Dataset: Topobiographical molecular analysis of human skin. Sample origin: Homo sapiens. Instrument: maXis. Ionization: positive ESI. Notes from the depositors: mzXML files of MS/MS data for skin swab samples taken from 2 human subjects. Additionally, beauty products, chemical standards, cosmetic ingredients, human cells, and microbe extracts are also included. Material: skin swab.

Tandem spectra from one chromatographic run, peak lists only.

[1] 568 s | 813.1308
115.1110; 16% / 117.0900; 11% / 173.1526; 11% / 283.2603; 12% / 809.6113; 66% / 809.6912; 11% / 810.1157; 100% / 810.6155; 63% / 811.1147; 30% / 811.6156; 13%

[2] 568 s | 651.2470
183.0981; 9% / 255.2288; 8% / 295.1881; 10% / 309.2809; 6% / 333.2966; 7% / 337.1039; 100% / 338.1070; 22% / 339.1078; 8% / 379.2457; 11% / 649.4796; 10%

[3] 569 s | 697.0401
115.1121; 8% / 298.7379; 8% / 309.2790; 6% / 685.0146; 7% / 685.5264; 5% / 693.5315; 52% / 694.0306; 100% / 694.5336; 37% / 695.0303; 20% / 695.5390; 9%

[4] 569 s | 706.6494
175.1333; 4% / 283.2607; 7% / 365.1361; 100% / 366.1375; 23% / 367.1396; 5% / 703.6271; 4%

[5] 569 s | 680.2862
337.1035; 74% / 338.1085; 26% / 365.1351; 100% / 366.1374; 26% / 367.1403; 7% / 676.9891; 6% / 677.5388; 5% / 677.5934; 5% / 678.5253; 5% / 678.5697; 5%

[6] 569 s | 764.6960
163.1120; 11% / 173.1524; 11% / 209.1297; 11% / 283.2624; 100% / 285.2689; 10% / 335.8718; 10% / 365.1378; 18% / 673.5378; 11% / 703.5448; 11% / 762.6634; 11%

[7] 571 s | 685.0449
115.1114; 51% / 173.1565; 100% / 174.1548; 49% / 231.1952; 74% / 269.7165; 81% / 272.2023; 39% / 298.7435; 42% / 327.7623; 66% / 356.7832; 60% / 683.5053; 40%

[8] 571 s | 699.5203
115.1102; 5% / 173.1526; 6% / 309.2770; 4% / 696.0093; 42% / 696.5104; 100% / 697.0130; 46% / 697.5143; 17% / 698.0099; 5%

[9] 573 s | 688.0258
115.1125; 26% / 117.0900; 25% / 173.1538; 59% / 231.1958; 34% / 233.1778; 21% / 243.1770; 19% / 299.2447; 25% / 685.0161; 81% / 685.5155; 100% / 686.0171; 34%

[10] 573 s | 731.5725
216.9272; 12% / 309.2783; 100% / 310.2809; 23% / 311.2921; 16% / 365.1278; 17% / 698.4992; 14% / 699.4966; 23% / 728.9532; 12% / 729.5278; 14% / 730.0544; 24%

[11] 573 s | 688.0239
115.1119; 28% / 173.1539; 86% / 231.1945; 28% / 233.1772; 20% / 243.1762; 21% / 298.7399; 27% / 327.7601; 19% / 685.0167; 100% / 685.5204; 73% / 686.0197; 51%

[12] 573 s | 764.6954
127.1125; 8% / 195.1010; 8% / 243.1785; 8% / 283.2642; 100% / 284.2641; 26% / 307.2716; 10% / 327.2346; 8% / 365.1357; 15% / 727.4509; 9% / 762.6509; 12%

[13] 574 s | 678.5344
283.2662; 4% / 337.1052; 39% / 338.1089; 7% / 365.1367; 100% / 366.1395; 26% / 676.6026; 4%

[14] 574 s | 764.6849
173.1527; 14% / 269.7175; 17% / 283.2636; 100% / 284.2686; 21% / 285.2699; 15% / 307.2666; 17% / 409.3793; 17% / 727.6169; 15% / 761.5694; 18% / 762.6650; 39%

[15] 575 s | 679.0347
283.2603; 7% / 337.1050; 59% / 338.1074; 17% / 365.1365; 100% / 366.1400; 25% / 676.6082; 7%

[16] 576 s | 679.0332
283.2610; 8% / 337.1040; 47% / 338.1067; 8% / 365.1357; 100% / 366.1393; 19% / 676.9868; 4%

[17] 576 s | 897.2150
101.0619; 48% / 115.1130; 79% / 117.0898; 85% / 159.1400; 41% / 173.1520; 100% / 231.1997; 43% / 233.1780; 100% / 283.2697; 51% / 703.8887; 44% / 895.6612; 44%

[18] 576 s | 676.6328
175.1333; 6% / 237.2232; 5% / 283.2604; 12% / 309.2771; 9% / 337.1035; 46% / 338.1116; 14% / 365.1360; 100% / 366.1399; 19% / 673.4961; 6% / 674.5154; 7%

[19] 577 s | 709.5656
309.2805; 13% / 365.1364; 100% / 366.1386; 18% / 707.5829; 6%

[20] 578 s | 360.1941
105.0341; 39% / 106.0356; 8% / 163.0762; 100% / 164.0786; 12%

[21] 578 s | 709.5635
309.2779; 21% / 365.1362; 100% / 366.1387; 40% / 707.5777; 8%

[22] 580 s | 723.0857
115.1087; 18% / 233.1719; 19% / 283.2630; 100% / 309.2713; 16% / 719.0637; 16% / 720.2043; 19% / 720.5474; 18% / 720.6334; 69% / 721.3181; 68% / 721.5020; 22%

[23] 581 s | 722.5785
115.1111; 27% / 117.0886; 24% / 173.1539; 37% / 283.2620; 100% / 309.2769; 21% / 381.1074; 36% / 718.6274; 20% / 719.6262; 21% / 720.2211; 20% / 720.6373; 34%

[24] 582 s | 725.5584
173.1548; 10% / 175.1362; 9% / 337.1087; 12% / 381.1204; 9% / 715.0436; 8% / 722.3187; 21% / 722.4746; 9% / 722.5520; 100% / 723.0538; 99% / 723.5576; 46%

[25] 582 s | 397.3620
107.0833; 48% / 107.9679; 52% / 109.1029; 100% / 131.0906; 78% / 157.1024; 50% / 225.1741; 48% / 243.9419; 59% / 278.2118; 52% / 338.1037; 85% / 379.3287; 48%

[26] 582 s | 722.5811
115.1123; 27% / 117.0906; 40% / 173.1544; 66% / 283.2640; 100% / 714.5380; 49% / 715.5413; 36% / 717.0135; 28% / 720.2137; 28% / 720.5452; 37% / 720.6358; 93%

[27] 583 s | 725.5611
115.1136; 10% / 173.1536; 14% / 231.1929; 9% / 714.0342; 8% / 714.5317; 6% / 722.3197; 6% / 722.5517; 100% / 723.0527; 81% / 723.5543; 40% / 724.0581; 22%

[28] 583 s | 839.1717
173.1550; 100% / 227.1985; 44% / 231.1932; 38% / 232.2064; 56% / 233.1739; 42% / 309.2775; 61% / 311.2893; 43% / 407.3140; 54% / 835.7074; 39% / 837.6285; 57%

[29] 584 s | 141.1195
98.0728; 12% / 99.0750; 11% / 112.0867; 100% / 115.9651; 12% / 126.9689; 12%

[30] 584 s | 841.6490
125.0963; 10% / 227.1979; 12% / 298.7399; 18% / 328.9991; 10% / 387.2709; 14% / 838.2462; 13% / 838.6352; 100% / 839.1367; 82% / 839.6391; 84% / 840.1340; 38%

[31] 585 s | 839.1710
117.0867; 35% / 173.1540; 100% / 233.1729; 57% / 269.2550; 26% / 310.2881; 30% / 429.2805; 27% / 660.4653; 30% / 836.1960; 27% / 836.9606; 29% / 837.6096; 32%

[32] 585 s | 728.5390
115.1105; 5% / 117.0914; 4% / 173.1547; 4% / 309.2792; 6% / 725.0276; 86% / 725.5325; 100% / 726.0320; 54% / 726.5344; 23% / 727.0347; 11%

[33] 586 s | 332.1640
105.0339; 25% / 149.0600; 100% / 150.0640; 13%

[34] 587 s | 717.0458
115.1107; 44% / 173.1537; 53% / 233.1750; 28% / 272.1973; 26% / 283.2631; 70% / 284.2643; 18% / 377.1931; 21% / 714.0382; 100% / 714.5366; 81% / 715.0395; 20%

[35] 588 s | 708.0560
137.1272; 5% / 227.1996; 6% / 309.2806; 7% / 365.1357; 100% / 366.1395; 19% / 367.1461; 5%

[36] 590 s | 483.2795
98.0731; 13% / 112.0868; 14% / 141.1129; 100% / 173.1525; 8% / 226.9481; 11% / 233.9334; 8% / 243.9414; 9% / 247.8866; 7% / 265.9646; 10% / 337.0923; 8%

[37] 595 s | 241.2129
109.0985; 39% / 123.1126; 66% / 163.0737; 98% / 202.8946; 43% / 206.9303; 39% / 215.0217; 39% / 217.0996; 50% / 220.9040; 46% / 234.9589; 100% / 239.0902; 48%
